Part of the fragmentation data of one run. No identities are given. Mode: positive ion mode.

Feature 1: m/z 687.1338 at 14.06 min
Very strong (>70%) | 687.1290
Medium (10-30%) | 505.3359
Weak (<10%) | 170.9627 / 273.1794 / 402.2721 / 438.7826 / 467.8015 / 667.7747 / 685.3022 / 685.4666

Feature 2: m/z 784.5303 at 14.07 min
Very strong (>70%) | 784.5341
Medium (10-30%) | 117.0869 / 409.2879 / 667.4288 / 782.5818
Weak (<10%) | 467.3223 / 504.3350 / 591.8705 / 667.7953 / 715.2197

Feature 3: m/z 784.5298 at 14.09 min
Very strong (>70%) | 784.5289
Weak (<10%) | 232.1248 / 244.1570 / 440.2597 / 497.3246 / 505.3277 / 526.3179 / 740.2539 / 767.9948 / 781.1663

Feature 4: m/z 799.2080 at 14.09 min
Very strong (>70%) | 799.1997
Medium (10-30%) | 170.0300 / 248.1603 / 255.0071 / 424.7721 / 431.2694 / 564.3953 / 583.8749 / 621.4318 / 678.2142

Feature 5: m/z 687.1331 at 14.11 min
Very strong (>70%) | 687.1309
Weak (<10%) | 115.0799 / 157.1275 / 190.9121 / 285.8846 / 438.2908 / 438.7870 / 621.4078 / 668.1248 / 679.4673

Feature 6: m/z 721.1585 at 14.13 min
Very strong (>70%) | 721.1561
Medium (10-30%) | 99.0788 / 108.0884 / 117.0934 / 255.1534 / 256.2896 / 457.0496 / 618.4143 / 668.8091 / 686.4492

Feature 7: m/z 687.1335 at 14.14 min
Very strong (>70%) | 687.1333
Weak (<10%) | 190.8977 / 351.7159 / 365.1003 / 389.2359 / 409.2624 / 467.3138 / 467.8087 / 669.7666 / 677.2285

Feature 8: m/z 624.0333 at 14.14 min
Very strong (>70%) | 622.0280
Medium (10-30%) | 540.0048
Weak (<10%) | 393.9700 / 455.9887 / 475.9921 / 477.9892 / 558.0165

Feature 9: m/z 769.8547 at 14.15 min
Very strong (>70%) | 769.8493
Medium (10-30%) | 184.0715 / 504.8179 / 580.4031 / 721.8371 / 724.5081 / 763.9024 / 766.5416 / 767.8018 / 768.2692

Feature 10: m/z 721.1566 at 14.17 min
Very strong (>70%) | 721.1550
Weak (<10%) | 115.0781 / 344.2028 / 461.2925 / 525.3413 / 584.0817 / 586.5228 / 639.6422 / 677.9360 / 678.2246

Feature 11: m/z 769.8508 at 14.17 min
Very strong (>70%) | 769.8510
Medium (10-30%) | 670.9363 / 767.5168 / 768.0225
Weak (<10%) | 234.1489 / 482.8254 / 607.4070 / 654.7399 / 767.7914 / 768.1547

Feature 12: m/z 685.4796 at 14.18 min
Very strong (>70%) | 409.2759 / 678.4786 / 682.4600
Strong (30-70%) | 438.2845 / 508.6617 / 525.3550 / 574.8832 / 642.1009 / 661.6738 / 682.7986

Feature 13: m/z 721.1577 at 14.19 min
Very strong (>70%) | 721.1545
Weak (<10%) | 375.2242 / 425.2728 / 451.2983 / 501.7685 / 505.3137 / 571.0580 / 583.9232 / 680.4626 / 719.4973

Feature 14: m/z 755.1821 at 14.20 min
Very strong (>70%) | 755.1821
Medium (10-30%) | 117.0911 / 308.1864 / 444.7940 / 453.7943 / 540.3592 / 688.1501 / 735.4968 / 751.2162 / 751.7289

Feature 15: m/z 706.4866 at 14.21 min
Very strong (>70%) | 706.4808
Strong (30-70%) | 687.1325 / 703.4755 / 703.9632
Medium (10-30%) | 387.9090 / 467.7940 / 506.3305 / 687.1722 / 703.4415 / 704.6516

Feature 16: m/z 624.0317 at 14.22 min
Very strong (>70%) | 622.0291
Medium (10-30%) | 540.0049
Weak (<10%) | 393.9720 / 475.9938 / 477.9895 / 558.0158

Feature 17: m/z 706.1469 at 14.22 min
Very strong (>70%) | 706.1497
Strong (30-70%) | 703.9603
Medium (10-30%) | 108.0843 / 184.0687 / 190.9010 / 200.8621 / 672.6129 / 679.4537 / 703.4564 / 704.4827

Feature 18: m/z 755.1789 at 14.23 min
Very strong (>70%) | 755.1761
Medium (10-30%) | 409.2639 / 559.8702 / 752.9868 / 753.2816
Weak (<10%) | 288.9381 / 447.3017 / 593.3514 / 593.4066 / 740.0320

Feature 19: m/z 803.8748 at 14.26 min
Very strong (>70%) | 803.8736
Medium (10-30%) | 259.1778 / 268.8203 / 284.8255 / 403.3586 / 446.7856 / 496.3249 / 510.5936 / 546.3573 / 700.4786

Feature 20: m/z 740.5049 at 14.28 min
Very strong (>70%) | 740.4966
Medium (10-30%) | 417.2665 / 635.9130 / 688.4268 / 696.2346 / 721.1644 / 725.6689 / 726.4999 / 738.4872 / 738.9984

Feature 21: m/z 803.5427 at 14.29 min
Very strong (>70%) | 803.5458
Medium (10-30%) | 228.8739 / 256.9081 / 363.8920 / 389.2672 / 417.2564 / 447.7748 / 580.7053 / 762.7753 / 801.0380

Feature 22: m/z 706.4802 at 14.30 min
Very strong (>70%) | 706.4810
Weak (<10%) | 117.0877 / 169.1282 / 186.1284 / 190.8980 / 215.1453 / 571.8621 / 677.4633 / 679.4442 / 703.7346

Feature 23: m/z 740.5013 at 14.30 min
Very strong (>70%) | 740.4991
Medium (10-30%) | 137.1054 / 233.1724 / 687.1241
Weak (<10%) | 221.8945 / 344.8836 / 447.2939 / 461.9558 / 635.9634 / 737.1656

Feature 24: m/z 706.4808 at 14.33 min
Very strong (>70%) | 706.4816
Weak (<10%) | 409.2654 / 409.7610 / 487.3271 / 621.4413 / 677.4443 / 703.4440 / 703.8516 / 703.9611 / 704.2204

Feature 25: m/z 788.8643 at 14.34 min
Very strong (>70%) | 788.8653
Medium (10-30%) | 409.2639
Weak (<10%) | 186.1203 / 469.2950 / 612.4255 / 634.9448 / 743.5175 / 769.5236 / 785.3942 / 785.4926

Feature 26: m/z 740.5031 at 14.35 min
Very strong (>70%) | 740.5062
Medium (10-30%) | 409.2720 / 438.7870 / 721.1669 / 738.7496
Weak (<10%) | 197.1226 / 304.9909 / 373.2337 / 686.7981 / 738.4944

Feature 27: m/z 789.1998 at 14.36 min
Very strong (>70%) | 789.2067
Medium (10-30%) | 786.0497
Weak (<10%) | 311.2125 / 367.2216 / 388.7522 / 459.3330 / 497.3381 / 536.3648 / 728.1424 / 775.5198

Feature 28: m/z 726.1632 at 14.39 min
Very strong (>70%) | 726.1550
Medium (10-30%) | 100.1376 / 383.8824 / 416.9257 / 460.2935 / 584.3979 / 706.1348 / 706.4955 / 723.9864 / 724.5116

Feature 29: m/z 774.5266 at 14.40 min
Very strong (>70%) | 774.5298
Medium (10-30%) | 117.0886 / 395.2501 / 421.9306 / 467.3129 / 511.3390 / 685.9230 / 716.4718 / 721.1645 / 772.2814

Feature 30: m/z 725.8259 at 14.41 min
Very strong (>70%) | 725.8253
Weak (<10%) | 186.1261 / 213.1160 / 331.2116 / 390.2528 / 447.2854 / 506.3308 / 554.3608 / 707.4648 / 722.8198

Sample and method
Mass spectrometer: maXis
Preparation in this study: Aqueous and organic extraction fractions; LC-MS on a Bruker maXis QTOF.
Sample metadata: run type: pooled QC
Title: Mouse dataset
Accession: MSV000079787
